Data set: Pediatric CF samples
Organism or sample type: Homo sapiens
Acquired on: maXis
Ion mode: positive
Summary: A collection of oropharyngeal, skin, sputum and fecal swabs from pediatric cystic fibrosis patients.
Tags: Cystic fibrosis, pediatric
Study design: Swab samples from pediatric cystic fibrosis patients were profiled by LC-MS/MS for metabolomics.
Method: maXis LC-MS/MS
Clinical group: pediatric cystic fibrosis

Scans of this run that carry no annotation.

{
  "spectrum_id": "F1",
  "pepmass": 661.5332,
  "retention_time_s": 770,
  "mass": [108.089, 133.102, 151.109, 271.239, 309.285, 311.286, 337.100, 379.267, 380.272, 435.286, 495.262, 496.257, 551.334, 607.387, 658.515, 659.451, 659.543, 661.533],
  "intensity": [75, 70, 82, 64, 90, 89, 75, 76, 50, 52, 342, 54, 175, 141, 88, 64, 102, 1000]
}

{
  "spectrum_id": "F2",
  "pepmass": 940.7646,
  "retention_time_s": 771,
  "mass": [114.131, 226.955, 271.238, 281.246, 283.223, 283.262, 284.261, 285.264, 308.175, 428.279, 444.299, 509.490, 595.480, 737.414, 937.779, 938.705, 938.760, 940.766],
  "intensity": [72, 102, 70, 93, 107, 1000, 226, 79, 71, 94, 77, 71, 170, 86, 105, 104, 73, 817]
}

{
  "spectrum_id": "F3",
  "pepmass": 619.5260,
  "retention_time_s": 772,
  "mass": [93.078, 117.073, 149.095, 149.128, 160.117, 182.960, 189.093, 193.155, 197.129, 203.175, 211.093, 311.201, 311.294, 312.301, 549.758, 617.400, 617.515, 619.522],
  "intensity": [80, 98, 227, 168, 87, 89, 74, 74, 96, 76, 195, 202, 615, 73, 76, 104, 303, 1000]
}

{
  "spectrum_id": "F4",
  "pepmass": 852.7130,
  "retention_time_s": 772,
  "mass": [127.142, 158.963, 226.945, 227.141, 268.155, 283.205, 283.264, 311.298, 337.102, 338.106, 421.348, 429.307, 539.444, 540.451, 828.990, 849.679, 850.684, 851.069],
  "intensity": [87, 107, 130, 75, 84, 94, 873, 123, 1000, 124, 76, 115, 398, 195, 77, 186, 146, 119]
}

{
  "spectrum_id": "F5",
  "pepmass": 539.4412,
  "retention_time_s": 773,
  "mass": [121.101, 149.118, 151.142, 217.079, 227.140, 228.143, 228.952, 265.132, 265.282, 282.272, 283.262, 336.281, 519.483, 537.105, 537.329, 539.440],
  "intensity": [99, 39, 46, 30, 1000, 118, 62, 44, 29, 67, 32, 27, 35, 28, 39, 423]
}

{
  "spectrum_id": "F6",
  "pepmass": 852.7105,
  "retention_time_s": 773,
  "mass": [151.109, 175.134, 177.116, 226.948, 227.143, 283.264, 284.260, 337.102, 338.104, 395.373, 416.345, 539.442, 540.447, 849.678, 850.642, 850.713, 850.886, 852.708],
  "intensity": [56, 91, 92, 80, 71, 518, 84, 1000, 167, 72, 102, 420, 340, 147, 57, 101, 55, 290]
}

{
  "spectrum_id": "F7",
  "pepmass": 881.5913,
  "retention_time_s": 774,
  "mass": [191.100, 197.130, 226.949, 227.138, 309.276, 310.281, 311.288, 323.254, 365.134, 366.140, 539.444, 540.453, 554.879, 573.422, 743.588, 878.740, 879.647, 879.720],
  "intensity": [86, 44, 43, 51, 137, 59, 135, 46, 1000, 242, 247, 168, 55, 46, 43, 96, 110, 96]
}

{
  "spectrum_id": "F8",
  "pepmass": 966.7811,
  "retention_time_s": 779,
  "mass": [95.085, 141.164, 155.105, 159.138, 177.120, 187.145, 309.276, 310.283, 311.298, 353.301, 365.130, 674.907, 775.598, 962.811, 963.705, 963.778, 964.758, 966.792],
  "intensity": [79, 83, 86, 69, 88, 89, 1000, 85, 90, 86, 75, 70, 70, 83, 110, 80, 157, 447]
}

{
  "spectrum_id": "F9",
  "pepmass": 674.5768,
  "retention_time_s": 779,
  "mass": [91.056, 97.066, 157.127, 163.079, 243.097, 253.201, 281.247, 309.279, 311.288, 312.305, 337.104, 343.224, 346.239, 361.237, 365.134, 387.244, 616.526, 671.518],
  "intensity": [103, 125, 167, 103, 175, 104, 106, 446, 184, 143, 653, 284, 146, 170, 1000, 169, 103, 127]
}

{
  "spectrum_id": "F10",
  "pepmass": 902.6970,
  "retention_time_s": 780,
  "mass": [107.082, 117.090, 125.096, 193.084, 219.135, 283.253, 284.266, 337.110, 367.298, 588.452, 628.569, 838.632, 899.741, 900.643, 900.695, 900.737, 900.896, 902.692],
  "intensity": [116, 143, 144, 129, 131, 146, 233, 174, 122, 131, 114, 232, 268, 126, 168, 220, 113, 1000]
}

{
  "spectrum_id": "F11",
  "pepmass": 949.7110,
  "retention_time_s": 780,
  "mass": [226.947, 262.216, 289.246, 379.366, 426.382, 489.975, 491.390, 503.399, 565.444, 819.617, 861.655, 882.646, 945.716, 946.728, 947.612, 947.697, 947.740, 949.713],
  "intensity": [69, 71, 106, 66, 105, 84, 93, 73, 72, 80, 70, 88, 283, 336, 71, 228, 245, 1000]
}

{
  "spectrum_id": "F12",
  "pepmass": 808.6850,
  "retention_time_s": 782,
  "mass": [175.146, 176.151, 183.123, 187.146, 194.122, 195.133, 213.172, 225.217, 226.956, 233.150, 283.262, 284.267, 443.280, 473.350, 489.346, 544.444, 806.615, 808.679],
  "intensity": [52, 40, 50, 64, 46, 51, 44, 45, 44, 66, 1000, 80, 43, 47, 41, 46, 81, 239]
}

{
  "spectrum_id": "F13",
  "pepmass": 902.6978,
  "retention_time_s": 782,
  "mass": [147.112, 223.950, 241.218, 283.259, 284.263, 285.270, 306.171, 313.195, 343.184, 407.360, 591.484, 616.483, 617.482, 836.629, 839.637, 898.666, 899.728, 902.693],
  "intensity": [116, 144, 123, 241, 252, 115, 118, 118, 119, 116, 125, 159, 189, 147, 161, 126, 308, 1000]
}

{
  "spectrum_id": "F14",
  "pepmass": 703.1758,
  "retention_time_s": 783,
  "mass": [175.136, 176.136, 186.125, 215.143, 233.175, 291.211, 307.262, 308.266, 311.291, 365.135, 389.244, 409.266, 445.283, 505.348, 516.344, 679.453, 700.540, 700.597],
  "intensity": [137, 73, 75, 74, 140, 106, 340, 180, 267, 1000, 96, 116, 87, 92, 84, 112, 118, 117]
}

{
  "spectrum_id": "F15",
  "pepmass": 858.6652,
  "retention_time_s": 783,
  "mass": [203.179, 226.950, 283.259, 284.261, 287.255, 377.226, 380.750, 543.402, 549.423, 678.590, 720.611, 721.599, 853.584, 854.700, 855.621, 855.690, 856.679, 858.671],
  "intensity": [122, 263, 225, 382, 120, 122, 136, 116, 196, 182, 222, 160, 154, 170, 342, 214, 153, 1000]
}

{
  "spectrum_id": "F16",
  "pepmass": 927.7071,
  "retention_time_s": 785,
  "mass": [117.092, 160.104, 185.126, 203.147, 226.946, 309.279, 310.278, 335.299, 353.301, 357.066, 365.131, 369.239, 413.374, 509.394, 552.400, 923.756, 924.757, 927.706],
  "intensity": [108, 84, 116, 102, 83, 287, 393, 88, 83, 134, 87, 123, 98, 90, 91, 189, 158, 1000]
}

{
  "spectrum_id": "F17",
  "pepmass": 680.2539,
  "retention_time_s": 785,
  "mass": [337.102, 338.106, 365.135, 366.138, 367.141],
  "intensity": [436, 78, 1000, 176, 30]
}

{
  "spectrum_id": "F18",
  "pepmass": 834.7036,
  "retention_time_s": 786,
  "mass": [124.083, 158.964, 159.145, 216.919, 226.944, 247.160, 259.174, 309.277, 310.282, 311.286, 362.937, 397.317, 549.423, 550.429, 817.658, 831.631, 832.708, 834.696],
  "intensity": [77, 146, 84, 83, 110, 79, 88, 1000, 221, 90, 76, 86, 141, 167, 117, 123, 151, 264]
}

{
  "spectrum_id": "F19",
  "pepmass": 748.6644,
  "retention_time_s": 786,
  "mass": [81.071, 134.086, 141.093, 221.115, 226.947, 311.294, 312.298, 329.248, 367.207, 429.288, 464.317, 604.479, 669.958, 709.376, 745.565, 745.602, 746.571, 748.666],
  "intensity": [89, 96, 94, 117, 201, 1000, 307, 101, 94, 121, 209, 86, 109, 188, 121, 111, 125, 119]
}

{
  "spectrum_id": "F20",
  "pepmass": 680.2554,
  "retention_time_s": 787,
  "mass": [337.104, 338.106, 365.135, 366.139, 367.140],
  "intensity": [430, 68, 1000, 210, 23]
}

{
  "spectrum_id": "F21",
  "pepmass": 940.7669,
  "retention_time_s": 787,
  "mass": [111.127, 117.090, 159.116, 177.112, 216.919, 221.134, 271.272, 281.243, 283.262, 284.263, 327.289, 328.291, 362.923, 415.347, 430.902, 589.464, 613.482, 940.764],
  "intensity": [37, 39, 52, 53, 28, 49, 55, 33, 1000, 206, 85, 34, 50, 34, 53, 33, 42, 487]
}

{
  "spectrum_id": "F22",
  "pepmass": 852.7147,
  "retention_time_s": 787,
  "mass": [133.086, 177.113, 221.143, 261.183, 283.262, 283.302, 284.264, 327.286, 337.104, 415.353, 507.432, 509.432, 539.446, 849.598, 849.706, 850.658, 850.724, 852.711],
  "intensity": [35, 46, 42, 31, 1000, 47, 255, 37, 61, 42, 28, 35, 52, 30, 28, 39, 29, 249]
}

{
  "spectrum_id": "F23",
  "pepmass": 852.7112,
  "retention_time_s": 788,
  "mass": [85.101, 117.091, 131.073, 133.088, 216.919, 283.174, 283.262, 284.266, 285.268, 327.283, 337.102, 371.316, 395.363, 415.339, 539.440, 849.686, 850.687, 852.706],
  "intensity": [41, 35, 52, 63, 32, 32, 1000, 191, 53, 49, 121, 36, 34, 35, 33, 54, 77, 311]
}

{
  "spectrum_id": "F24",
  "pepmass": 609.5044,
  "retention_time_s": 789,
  "mass": [90.979, 95.084, 107.091, 123.113, 147.117, 184.907, 200.953, 226.953, 282.273, 307.261, 337.102, 365.279, 382.282, 394.877, 474.400, 607.474, 607.524, 609.506],
  "intensity": [81, 75, 94, 63, 74, 61, 157, 101, 63, 254, 169, 69, 72, 72, 62, 145, 289, 1000]
}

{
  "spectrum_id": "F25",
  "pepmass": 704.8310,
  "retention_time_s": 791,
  "mass": [133.086, 157.123, 175.134, 215.145, 226.950, 233.173, 311.291, 362.919, 365.135, 366.137, 438.292, 447.291, 467.312, 505.330, 563.376, 621.418, 622.413, 679.455],
  "intensity": [57, 126, 116, 66, 67, 96, 60, 50, 1000, 218, 56, 74, 67, 105, 78, 50, 57, 95]
}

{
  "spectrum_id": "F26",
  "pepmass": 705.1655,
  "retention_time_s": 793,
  "mass": [157.121, 175.131, 176.133, 206.135, 226.950, 233.175, 311.297, 365.135, 366.141, 380.753, 389.249, 409.263, 447.297, 505.333, 525.853, 563.371, 621.412, 679.461],
  "intensity": [52, 130, 49, 59, 122, 149, 47, 1000, 209, 49, 95, 56, 92, 54, 56, 78, 54, 105]
}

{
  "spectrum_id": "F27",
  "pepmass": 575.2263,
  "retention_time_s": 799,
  "mass": [90.976, 164.923, 164.938, 232.905, 236.091, 250.909, 252.881, 259.089, 261.107, 262.114, 337.103, 337.195, 338.101, 354.846, 365.135, 366.137, 376.175, 436.845],
  "intensity": [63, 49, 50, 91, 49, 49, 70, 57, 432, 86, 1000, 77, 196, 56, 581, 163, 54, 48]
}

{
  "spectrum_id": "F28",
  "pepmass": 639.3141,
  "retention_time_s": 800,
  "mass": [90.977, 145.108, 207.052, 212.910, 220.939, 278.900, 288.931, 297.145, 325.121, 325.199, 326.154, 326.202, 337.103, 338.106, 370.743, 474.759, 487.790],
  "intensity": [46, 46, 56, 59, 61, 37, 51, 38, 47, 1000, 41, 112, 995, 223, 40, 42, 39]
}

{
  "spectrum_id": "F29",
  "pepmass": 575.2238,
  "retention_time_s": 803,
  "mass": [233.011, 256.939, 261.108, 262.122, 328.891, 333.860, 337.104, 338.108, 339.109, 340.820, 365.135, 366.140, 368.903, 417.086, 421.855, 452.841, 459.063, 463.020],
  "intensity": [36, 41, 294, 34, 37, 57, 1000, 276, 33, 41, 550, 184, 35, 44, 43, 44, 37, 44]
}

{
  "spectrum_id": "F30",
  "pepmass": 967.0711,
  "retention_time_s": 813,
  "mass": [176.017, 274.958, 283.023, 292.961, 297.867, 399.111, 792.537, 902.945, 920.744, 921.877, 922.010, 922.098, 923.004, 923.991],
  "intensity": [55, 72, 95, 88, 66, 52, 61, 59, 52, 71, 1000, 105, 437, 76]
}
